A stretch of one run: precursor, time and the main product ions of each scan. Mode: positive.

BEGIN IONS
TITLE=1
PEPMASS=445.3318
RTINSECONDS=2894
170.091 10
206.087 19
240.228 4
279.256 1
307.366 1
360.069 1
362.257 53
363.006 2
428.315 100
429.237 7
430.029 1
END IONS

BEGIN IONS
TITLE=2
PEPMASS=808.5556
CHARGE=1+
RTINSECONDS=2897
184.061 24
186.039 4
208.034 5
328.345 4
601.618 10
623.580 100
624.472 5
667.494 17
671.563 5
710.799 11
721.609 20
745.570 6
762.991 4
790.656 17
END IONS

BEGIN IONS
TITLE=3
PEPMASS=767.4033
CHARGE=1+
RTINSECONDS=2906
162.954 46
511.260 29
586.183 32
593.731 89
605.199 19
669.780 100
732.593 37
733.450 63
749.468 59
END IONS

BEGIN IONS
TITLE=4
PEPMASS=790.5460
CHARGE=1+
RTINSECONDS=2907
184.049 14
399.202 8
461.215 5
530.681 8
548.509 6
605.482 29
618.547 5
649.464 100
710.633 27
742.592 4
758.763 6
760.139 5
772.615 35
790.555 45
END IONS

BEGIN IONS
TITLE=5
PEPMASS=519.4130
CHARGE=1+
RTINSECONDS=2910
252.153 48
253.234 45
267.213 18
365.308 16
435.499 19
445.423 17
456.215 42
459.365 20
473.338 24
474.312 72
501.422 100
502.539 24
510.882 80
513.786 33
END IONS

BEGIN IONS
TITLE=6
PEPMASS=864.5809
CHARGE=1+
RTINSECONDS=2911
184.041 36
258.054 43
324.385 11
607.645 34
624.543 16
679.593 33
748.557 12
772.603 12
777.667 13
783.947 21
784.668 100
834.659 12
846.639 12
847.846 16
END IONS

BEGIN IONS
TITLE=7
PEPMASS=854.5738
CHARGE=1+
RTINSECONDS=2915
124.999 4
184.073 100
463.221 2
485.205 1
671.495 1
732.574 3
734.577 4
767.454 9
774.572 1
END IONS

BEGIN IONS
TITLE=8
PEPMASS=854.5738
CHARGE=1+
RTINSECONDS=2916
184.063 44
433.447 3
567.363 3
589.687 5
671.590 5
711.651 5
733.844 5
756.562 5
767.589 100
774.673 8
795.524 24
819.717 4
836.579 7
837.646 6
END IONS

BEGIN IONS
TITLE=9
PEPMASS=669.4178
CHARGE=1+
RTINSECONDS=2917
234.161 58
342.925 58
346.407 32
373.331 69
387.176 16
388.288 90
403.693 16
484.755 34
506.313 19
570.390 66
585.298 47
605.922 18
609.344 50
651.395 100
END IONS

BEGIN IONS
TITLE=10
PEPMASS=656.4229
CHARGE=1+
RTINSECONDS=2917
443.176 6
444.180 3
499.238 100
500.242 72
555.301 65
556.304 56
611.363 14
612.367 15
END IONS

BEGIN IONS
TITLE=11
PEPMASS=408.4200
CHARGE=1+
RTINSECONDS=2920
144.099 20
149.109 2
226.198 2
247.260 2
248.144 2
254.280 3
268.328 2
282.305 2
310.287 2
338.397 2
353.345 2
373.458 4
391.368 3
408.418 100
END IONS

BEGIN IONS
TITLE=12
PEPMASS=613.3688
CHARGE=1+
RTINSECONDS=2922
443.177 2
444.179 10
445.182 13
499.238 6
500.242 47
501.245 100
556.305 4
557.307 19
613.369 1
END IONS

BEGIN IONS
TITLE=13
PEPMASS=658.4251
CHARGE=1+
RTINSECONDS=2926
444.180 3
445.182 4
499.237 9
500.242 62
501.245 100
555.301 3
556.305 27
557.307 88
612.363 2
613.369 26
END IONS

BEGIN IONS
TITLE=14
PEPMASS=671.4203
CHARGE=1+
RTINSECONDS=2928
203.175 8
269.184 8
385.194 100
424.367 6
573.614 16
607.614 18
608.581 19
611.455 19
612.405 66
613.540 27
626.032 7
641.345 6
652.710 9
653.716 13
END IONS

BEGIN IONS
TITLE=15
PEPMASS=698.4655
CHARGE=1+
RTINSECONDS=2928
175.039 11
186.923 10
214.935 9
283.200 9
443.158 17
469.275 68
470.274 15
499.240 100
501.659 11
555.301 89
578.536 12
611.363 21
670.611 10
694.818 9
END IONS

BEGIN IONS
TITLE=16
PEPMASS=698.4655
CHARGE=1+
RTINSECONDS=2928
358.244 9
367.430 15
371.196 19
441.249 30
469.438 100
470.301 40
494.466 13
498.322 16
550.513 12
574.419 31
610.309 14
642.417 19
662.693 7
END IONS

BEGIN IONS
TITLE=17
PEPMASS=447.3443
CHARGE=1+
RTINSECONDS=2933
85.087 9
99.133 13
141.053 61
149.062 3
222.188 3
289.056 100
307.065 25
307.726 3
319.122 2
383.395 2
388.287 3
402.249 2
429.514 5
430.402 2
END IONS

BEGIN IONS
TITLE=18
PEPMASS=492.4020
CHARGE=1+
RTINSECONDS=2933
395.245 15
474.365 12
475.421 100
END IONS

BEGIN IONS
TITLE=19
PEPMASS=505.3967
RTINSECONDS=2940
137.172 6
222.120 14
249.175 26
350.363 14
449.389 67
473.702 16
487.548 100
488.217 12
489.168 22
END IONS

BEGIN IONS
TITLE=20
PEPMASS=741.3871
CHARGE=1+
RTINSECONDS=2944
139.960 6
286.299 12
368.346 6
401.211 10
437.382 18
475.568 7
560.885 49
561.702 100
578.543 71
579.645 14
600.622 35
681.652 11
714.785 24
723.892 15
END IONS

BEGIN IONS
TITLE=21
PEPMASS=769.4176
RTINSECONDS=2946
184.038 100
225.868 9
342.187 22
519.520 7
629.489 6
713.295 5
728.292 20
751.617 37
754.412 13
END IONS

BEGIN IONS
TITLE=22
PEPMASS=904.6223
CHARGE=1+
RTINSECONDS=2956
602.414 11
623.464 13
644.734 8
721.711 7
735.532 8
745.394 15
806.512 12
817.896 7
819.674 7
846.564 100
886.175 15
887.777 18
890.303 21
896.467 9
END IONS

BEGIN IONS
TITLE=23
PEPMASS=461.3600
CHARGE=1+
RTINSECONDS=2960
85.054 46
137.088 20
154.954 16
191.855 23
194.011 33
266.097 17
289.195 97
303.235 100
307.115 19
323.316 24
405.154 19
443.353 49
444.391 20
452.380 36
END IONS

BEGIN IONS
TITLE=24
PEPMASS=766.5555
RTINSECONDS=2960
106.854 5
142.859 4
184.073 100
185.076 11
196.065 4
205.220 4
280.164 4
321.075 4
357.909 4
432.217 5
471.546 4
625.525 5
653.483 5
END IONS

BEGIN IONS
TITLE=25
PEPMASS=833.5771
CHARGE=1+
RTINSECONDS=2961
184.062 35
413.043 29
443.211 23
505.158 33
548.328 24
549.180 53
651.606 100
678.497 19
732.352 18
735.376 58
746.440 24
760.730 19
788.524 34
816.050 26
END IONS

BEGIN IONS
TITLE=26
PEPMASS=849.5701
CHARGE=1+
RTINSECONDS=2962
184.014 29
577.521 21
578.582 81
649.596 18
651.663 77
654.653 28
664.520 39
667.526 100
706.759 21
751.718 16
786.622 17
789.448 18
804.562 41
831.739 53
END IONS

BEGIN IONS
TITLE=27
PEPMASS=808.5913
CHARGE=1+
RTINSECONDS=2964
184.026 100
185.101 19
186.064 13
230.992 7
623.561 31
651.517 7
654.622 7
667.640 21
671.831 6
699.760 9
710.616 14
747.569 13
790.685 16
791.494 8
END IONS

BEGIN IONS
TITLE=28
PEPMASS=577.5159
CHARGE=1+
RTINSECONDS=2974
123.094 4
135.022 7
137.039 5
149.096 6
151.070 6
163.064 5
165.137 5
221.167 6
239.152 48
247.163 19
265.185 100
303.255 5
321.250 39
503.493 24
END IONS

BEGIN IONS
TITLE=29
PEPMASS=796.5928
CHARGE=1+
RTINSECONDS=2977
339.391 2
340.144 1
577.511 14
578.574 34
579.537 100
625.598 9
655.713 1
715.765 1
751.447 3
778.787 1
779.623 2
END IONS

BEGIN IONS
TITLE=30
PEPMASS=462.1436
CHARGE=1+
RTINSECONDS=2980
149.044 29
150.043 8
167.055 4
184.071 5
197.020 7
223.062 5
225.043 5
226.042 4
325.984 4
341.015 26
342.016 77
359.027 36
360.028 100
430.087 31
END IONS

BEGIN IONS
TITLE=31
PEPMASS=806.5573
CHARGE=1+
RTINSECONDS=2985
184.072 100
185.025 16
312.241 5
523.610 6
525.550 4
592.341 5
651.700 16
653.550 23
666.685 10
709.762 6
767.113 4
774.721 6
790.335 31
790.972 4
END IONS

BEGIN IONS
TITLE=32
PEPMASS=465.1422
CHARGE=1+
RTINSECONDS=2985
133.100 7
149.044 27
149.095 9
150.044 15
151.041 16
341.013 11
342.019 7
343.016 27
344.014 72
360.027 21
361.025 47
362.025 100
394.427 6
432.083 18
END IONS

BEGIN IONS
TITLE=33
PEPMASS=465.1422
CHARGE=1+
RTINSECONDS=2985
123.039 6
165.120 5
177.054 4
196.960 4
311.236 5
347.140 8
375.454 20
391.375 9
393.382 37
403.310 4
405.404 4
446.496 7
447.424 55
448.120 100
END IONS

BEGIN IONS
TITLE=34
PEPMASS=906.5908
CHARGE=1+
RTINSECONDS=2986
184.004 38
330.003 9
429.051 17
467.348 12
601.715 10
607.668 10
629.639 42
651.788 24
721.605 10
819.577 11
848.516 18
872.536 9
887.644 14
889.256 100
END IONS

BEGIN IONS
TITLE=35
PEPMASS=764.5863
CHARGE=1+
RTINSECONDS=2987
184.025 46
370.441 8
527.253 6
577.614 12
578.547 31
579.568 91
621.613 8
622.675 10
623.583 100
666.510 41
701.680 6
706.674 9
746.472 73
747.393 25
END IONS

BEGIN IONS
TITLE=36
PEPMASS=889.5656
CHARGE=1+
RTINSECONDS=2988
344.371 5
348.354 3
585.489 4
624.398 3
627.615 14
628.647 16
629.670 100
647.605 3
650.660 3
654.534 3
655.560 7
706.703 48
808.713 4
871.717 3
END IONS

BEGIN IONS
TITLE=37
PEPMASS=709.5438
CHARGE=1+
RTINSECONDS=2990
124.999 2
184.073 100
185.076 36
186.077 29
187.081 4
END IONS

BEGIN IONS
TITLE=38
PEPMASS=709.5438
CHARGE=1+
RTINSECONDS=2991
184.016 100
185.016 43
186.026 42
187.054 8
470.394 1
471.406 1
END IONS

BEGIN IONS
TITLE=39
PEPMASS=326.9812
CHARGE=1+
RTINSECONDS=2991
310.963 1
311.960 1
326.983 100
END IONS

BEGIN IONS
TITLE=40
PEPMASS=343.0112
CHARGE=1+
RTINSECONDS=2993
108.994 3
152.147 2
193.180 1
201.133 2
203.141 1
241.225 1
268.226 2
286.261 11
325.268 4
325.969 18
326.953 100
328.115 3
328.971 2
END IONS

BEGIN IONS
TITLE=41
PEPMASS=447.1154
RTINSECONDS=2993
149.023 10
149.044 29
150.044 5
151.041 11
167.054 5
227.038 4
324.973 5
341.011 17
342.017 12
343.014 62
359.027 13
360.029 13
361.025 100
431.086 11
END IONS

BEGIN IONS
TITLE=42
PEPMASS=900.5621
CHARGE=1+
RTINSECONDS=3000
572.560 41
609.631 17
679.395 17
685.148 31
715.490 100
760.567 50
779.976 16
802.552 48
813.605 19
814.233 18
841.718 20
844.563 20
867.882 42
882.798 20
END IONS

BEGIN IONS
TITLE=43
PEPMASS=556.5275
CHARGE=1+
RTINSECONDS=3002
281.240 26
291.216 19
422.756 9
500.260 100
534.097 28
537.656 56
END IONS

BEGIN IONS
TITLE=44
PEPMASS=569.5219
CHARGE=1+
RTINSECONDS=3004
197.778 15
227.770 15
229.043 32
249.051 13
285.192 26
301.201 50
331.342 51
376.901 24
385.304 100
533.780 56
550.474 87
551.784 56
552.388 47
563.123 48
END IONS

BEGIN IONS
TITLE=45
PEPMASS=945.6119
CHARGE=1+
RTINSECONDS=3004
345.140 7
362.165 9
463.232 7
561.499 12
627.604 7
628.634 8
760.515 100
762.415 7
858.472 14
864.404 8
900.118 7
902.685 8
927.616 14
928.557 8
END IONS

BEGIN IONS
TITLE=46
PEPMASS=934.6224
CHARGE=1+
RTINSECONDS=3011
342.346 3
548.582 3
627.723 19
628.555 22
629.671 100
671.400 4
749.891 4
822.053 3
822.860 9
878.436 63
879.352 5
889.672 3
916.701 14
921.239 4
END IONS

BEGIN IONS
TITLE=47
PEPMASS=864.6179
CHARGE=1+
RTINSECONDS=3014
333.868 5
435.348 16
485.282 5
485.894 7
500.489 8
507.032 5
627.877 13
671.069 6
684.328 6
761.490 17
846.779 20
847.705 5
855.346 34
864.619 100
END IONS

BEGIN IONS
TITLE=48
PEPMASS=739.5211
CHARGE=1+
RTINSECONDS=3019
186.129 41
352.317 41
399.197 33
428.350 31
472.189 62
572.131 36
577.676 29
642.519 33
651.524 100
655.611 38
684.608 44
710.480 82
711.688 100
720.642 26
END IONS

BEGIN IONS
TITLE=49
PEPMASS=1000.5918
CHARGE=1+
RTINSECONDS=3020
295.210 28
348.071 100
349.131 44
350.273 33
377.238 37
392.196 61
579.820 36
796.142 26
884.631 31
926.747 40
940.047 63
941.726 71
981.844 88
982.862 80
END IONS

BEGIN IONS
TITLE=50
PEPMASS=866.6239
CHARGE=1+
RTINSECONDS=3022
584.408 7
651.673 7
652.713 8
663.694 9
679.640 8
681.668 36
768.844 8
803.664 5
806.552 5
808.620 100
809.455 11
821.599 11
830.722 5
848.564 16
END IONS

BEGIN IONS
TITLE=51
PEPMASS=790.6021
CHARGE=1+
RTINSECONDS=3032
184.057 11
335.265 23
370.163 23
524.397 14
605.740 23
610.747 18
626.468 15
649.810 25
651.493 34
661.454 18
662.541 27
692.563 100
710.569 14
772.764 12
END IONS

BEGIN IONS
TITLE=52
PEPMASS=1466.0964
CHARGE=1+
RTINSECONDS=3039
732.618 78
733.583 100
734.557 35
746.576 11
747.610 15
748.682 6
818.684 1
915.628 4
916.622 6
917.621 3
1406.087 3
1407.132 4
END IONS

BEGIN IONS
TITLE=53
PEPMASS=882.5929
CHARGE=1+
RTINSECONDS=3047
184.012 100
572.441 12
790.183 4
826.534 17
END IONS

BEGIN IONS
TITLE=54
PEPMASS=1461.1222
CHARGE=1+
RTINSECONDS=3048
711.576 2
728.778 2
729.662 42
730.625 2
732.543 72
733.364 5
743.798 4
746.596 5
817.891 3
835.649 2
914.914 6
915.650 100
916.637 1
END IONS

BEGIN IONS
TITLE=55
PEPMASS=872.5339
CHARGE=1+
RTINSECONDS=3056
102.055 2
120.966 20
124.036 7
222.013 100
443.253 2
487.220 2
651.533 9
673.514 21
771.491 2
END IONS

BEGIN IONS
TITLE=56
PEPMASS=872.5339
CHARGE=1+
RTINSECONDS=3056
221.979 85
588.432 3
651.570 15
673.541 85
674.231 2
771.554 100
END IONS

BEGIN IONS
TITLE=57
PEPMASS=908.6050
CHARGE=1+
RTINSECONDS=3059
258.102 3
283.010 6
648.582 4
649.620 27
650.668 6
651.647 4
723.608 4
735.558 11
736.491 100
737.377 3
807.701 6
821.631 2
872.605 3
890.606 3
END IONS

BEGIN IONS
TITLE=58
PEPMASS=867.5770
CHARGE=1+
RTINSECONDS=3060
101.020 3
106.851 4
184.072 4
207.997 4
246.087 29
263.085 5
293.097 9
331.147 12
342.799 3
373.157 27
391.163 4
445.212 3
650.239 3
685.422 100
END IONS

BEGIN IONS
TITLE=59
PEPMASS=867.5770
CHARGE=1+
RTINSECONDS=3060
212.939 1
222.051 3
260.287 2
422.503 3
496.389 3
540.364 1
541.196 1
609.664 2
658.612 4
659.382 3
685.472 100
686.611 3
809.450 39
836.573 2
END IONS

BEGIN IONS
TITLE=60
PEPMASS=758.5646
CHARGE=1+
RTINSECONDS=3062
184.149 18
321.297 2
341.188 3
377.207 3
435.496 4
536.962 8
653.591 3
746.516 3
758.557 100
END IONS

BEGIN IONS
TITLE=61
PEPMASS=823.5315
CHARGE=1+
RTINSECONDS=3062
95.085 1
176.992 4
195.002 100
196.006 14
197.006 11
341.304 3
342.307 4
343.310 2
629.539 7
649.513 2
650.516 3
651.521 19
669.533 2
823.531 1
END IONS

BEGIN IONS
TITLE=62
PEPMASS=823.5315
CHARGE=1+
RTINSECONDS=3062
194.920 5
195.971 1
628.555 1
629.593 6
649.588 12
650.568 18
651.522 100
652.467 1
669.561 2
END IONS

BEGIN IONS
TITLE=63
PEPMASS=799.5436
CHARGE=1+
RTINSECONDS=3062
120.966 20
184.073 47
185.076 4
195.002 39
196.006 4
222.013 100
223.017 8
341.304 17
459.247 5
515.910 4
578.520 13
600.504 6
651.500 5
799.536 6
END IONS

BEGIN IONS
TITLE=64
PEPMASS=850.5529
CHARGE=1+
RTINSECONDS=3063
102.055 22
109.101 2
124.999 3
184.073 100
185.076 10
186.078 3
269.226 3
293.226 5
311.236 15
341.304 17
367.262 16
385.266 3
651.531 14
665.447 6
END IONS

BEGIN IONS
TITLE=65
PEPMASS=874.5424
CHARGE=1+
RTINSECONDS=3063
91.054 2
93.070 2
95.085 3
102.055 6
109.101 2
120.966 56
122.970 4
124.036 18
125.040 3
222.013 100
223.017 17
224.017 11
653.542 3
675.522 8
END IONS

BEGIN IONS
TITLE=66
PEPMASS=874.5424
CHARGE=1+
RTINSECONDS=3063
221.906 75
222.983 12
223.928 8
282.962 2
653.504 15
673.478 10
674.542 19
675.567 77
689.574 6
771.657 6
772.517 22
773.481 100
787.505 4
856.648 2
END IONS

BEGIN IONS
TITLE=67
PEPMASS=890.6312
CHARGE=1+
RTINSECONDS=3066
96.889 6
106.011 5
138.123 6
181.912 5
237.988 11
242.055 11
331.876 5
430.125 6
466.194 5
512.027 5
548.948 5
642.652 5
671.786 6
707.396 100
END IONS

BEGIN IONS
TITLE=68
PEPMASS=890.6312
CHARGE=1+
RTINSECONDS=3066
237.916 5
241.967 4
505.609 3
577.460 2
671.583 9
672.383 3
691.539 5
705.658 6
707.341 100
708.059 7
789.501 16
803.443 4
831.498 51
872.705 11
END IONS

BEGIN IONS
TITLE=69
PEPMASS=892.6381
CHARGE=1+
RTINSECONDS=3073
385.188 71
397.260 21
564.252 100
707.487 70
708.412 41
709.560 77
725.962 17
755.447 22
794.711 18
801.945 19
805.421 46
833.601 62
834.679 79
874.613 16
END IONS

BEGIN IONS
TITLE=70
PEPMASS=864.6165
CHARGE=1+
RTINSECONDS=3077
186.966 7
544.165 65
623.392 15
624.549 100
625.630 21
679.717 50
681.708 29
712.487 10
732.823 36
806.573 37
833.800 17
END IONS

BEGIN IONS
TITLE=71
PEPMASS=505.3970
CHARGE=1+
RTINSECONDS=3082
267.303 51
283.074 33
301.208 10
435.400 29
446.282 100
447.017 16
449.149 34
487.555 18
496.163 81
END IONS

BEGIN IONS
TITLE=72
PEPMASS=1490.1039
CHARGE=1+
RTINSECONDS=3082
706.592 4
707.621 11
730.655 6
732.598 74
746.798 11
755.569 8
758.638 100
772.772 6
782.572 4
783.667 13
915.654 9
942.688 17
943.855 6
1431.251 5
END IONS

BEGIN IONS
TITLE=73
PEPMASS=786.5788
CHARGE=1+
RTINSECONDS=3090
98.984 1
104.107 1
124.999 6
127.003 2
184.073 100
185.076 41
186.077 45
187.080 9
END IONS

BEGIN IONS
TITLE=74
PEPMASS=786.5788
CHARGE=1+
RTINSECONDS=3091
166.111 4
184.043 100
185.116 72
186.085 46
187.115 18
187.979 3
498.533 5
499.462 4
546.368 8
620.869 2
743.556 9
778.365 2
END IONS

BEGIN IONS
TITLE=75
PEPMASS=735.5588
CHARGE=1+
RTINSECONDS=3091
124.999 3
184.073 100
185.076 31
186.077 23
187.080 2
END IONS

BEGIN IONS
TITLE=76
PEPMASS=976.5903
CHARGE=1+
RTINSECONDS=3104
342.674 14
344.075 34
365.669 26
393.335 59
668.561 44
754.817 19
756.387 39
761.704 80
781.260 38
963.385 100
END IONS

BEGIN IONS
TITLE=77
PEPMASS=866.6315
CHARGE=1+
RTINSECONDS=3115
184.065 14
259.216 3
497.704 8
565.119 5
584.110 4
602.553 5
617.602 5
683.457 100
715.021 7
768.690 5
779.505 8
807.391 52
822.715 7
848.710 6
END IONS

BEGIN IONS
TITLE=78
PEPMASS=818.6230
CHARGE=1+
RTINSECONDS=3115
398.243 19
425.291 40
489.280 5
524.238 38
545.505 6
615.385 3
649.647 100
650.689 60
695.475 20
775.635 27
800.722 7
801.782 12
804.695 5
END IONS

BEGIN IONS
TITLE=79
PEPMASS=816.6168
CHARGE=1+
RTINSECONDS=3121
341.418 8
356.145 10
365.163 11
430.314 7
519.594 6
537.247 6
543.491 14
608.545 10
629.369 12
630.461 6
631.625 35
675.680 100
718.598 9
758.609 46
END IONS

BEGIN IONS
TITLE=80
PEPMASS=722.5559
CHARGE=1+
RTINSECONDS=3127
159.096 3
184.087 100
185.021 16
186.096 10
187.110 1
312.286 2
367.239 2
368.243 1
465.327 2
598.607 2
624.518 1
679.786 2
706.191 2
END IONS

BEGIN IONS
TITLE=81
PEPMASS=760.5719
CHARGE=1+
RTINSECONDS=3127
184.016 100
185.107 25
186.137 10
293.084 2
367.284 2
368.053 7
521.527 4
711.843 5
END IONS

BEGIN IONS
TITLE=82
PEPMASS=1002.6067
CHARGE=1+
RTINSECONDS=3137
269.125 27
270.150 27
347.933 20
349.106 40
351.240 21
376.200 17
651.703 73
712.852 25
756.176 19
808.693 100
884.474 20
944.054 21
956.041 19
984.760 86
END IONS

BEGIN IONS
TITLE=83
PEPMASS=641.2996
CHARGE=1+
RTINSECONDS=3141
249.305 1
267.211 57
283.303 1
339.982 23
621.301 1
622.421 1
624.211 100
625.227 2
END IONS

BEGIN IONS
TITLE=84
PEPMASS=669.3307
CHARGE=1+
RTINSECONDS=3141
283.702 20
341.362 18
423.363 37
465.297 15
468.452 18
475.516 14
491.023 16
495.368 16
531.534 14
563.666 17
595.620 28
624.174 49
651.304 100
652.444 18
END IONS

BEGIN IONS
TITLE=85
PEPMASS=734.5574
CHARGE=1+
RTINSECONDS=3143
184.065 100
185.023 28
186.072 6
350.334 1
477.567 3
478.407 2
492.443 3
496.362 2
497.552 6
498.505 1
654.738 2
716.799 2
724.968 1
END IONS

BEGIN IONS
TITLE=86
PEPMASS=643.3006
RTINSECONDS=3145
249.192 4
250.736 6
267.229 44
268.233 10
269.303 10
339.012 1
339.968 5
341.054 10
342.107 7
624.999 8
626.256 100
627.083 6
END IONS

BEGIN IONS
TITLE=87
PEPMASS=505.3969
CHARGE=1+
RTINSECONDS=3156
137.925 19
202.986 28
229.214 81
233.121 70
291.831 30
398.935 18
446.524 82
487.336 100
488.540 82
END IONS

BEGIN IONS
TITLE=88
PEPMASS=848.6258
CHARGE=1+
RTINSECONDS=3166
113.987 3
178.011 4
184.073 54
294.807 4
320.280 3
383.105 4
395.130 14
516.187 4
538.152 3
581.994 3
665.425 4
678.746 3
707.397 100
828.524 4
END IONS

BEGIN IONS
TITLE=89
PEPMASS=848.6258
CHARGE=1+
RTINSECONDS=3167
184.006 12
341.339 8
428.107 8
470.479 7
565.714 7
582.546 19
623.533 18
707.483 100
708.338 8
717.392 11
750.445 18
789.541 18
795.483 10
805.461 74
END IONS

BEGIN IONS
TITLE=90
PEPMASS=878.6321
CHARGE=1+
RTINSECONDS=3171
519.479 30
651.742 76
679.459 34
693.592 33
737.567 100
747.929 31
791.601 53
818.552 92
820.695 76
822.545 30
836.724 35
860.052 53
860.896 71
861.899 41
END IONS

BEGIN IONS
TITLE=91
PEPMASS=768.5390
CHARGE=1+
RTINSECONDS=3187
291.155 2
373.270 6
385.381 2
419.908 6
576.480 3
585.548 11
588.699 8
606.880 3
625.701 5
627.652 10
681.558 2
709.534 100
723.771 2
750.448 7
END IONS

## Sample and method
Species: Mus musculus
MS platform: LTQ Orbitrap Velos
Strain: C57BL/6J
Time: 4 days
Extract: MPLEx chloroform/methanol, lipid phase
Method: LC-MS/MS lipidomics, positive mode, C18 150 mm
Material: brain cortex
Treatment: mock (PBS)
Project: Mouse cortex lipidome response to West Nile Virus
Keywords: omics, lipidomics, WNV
Repository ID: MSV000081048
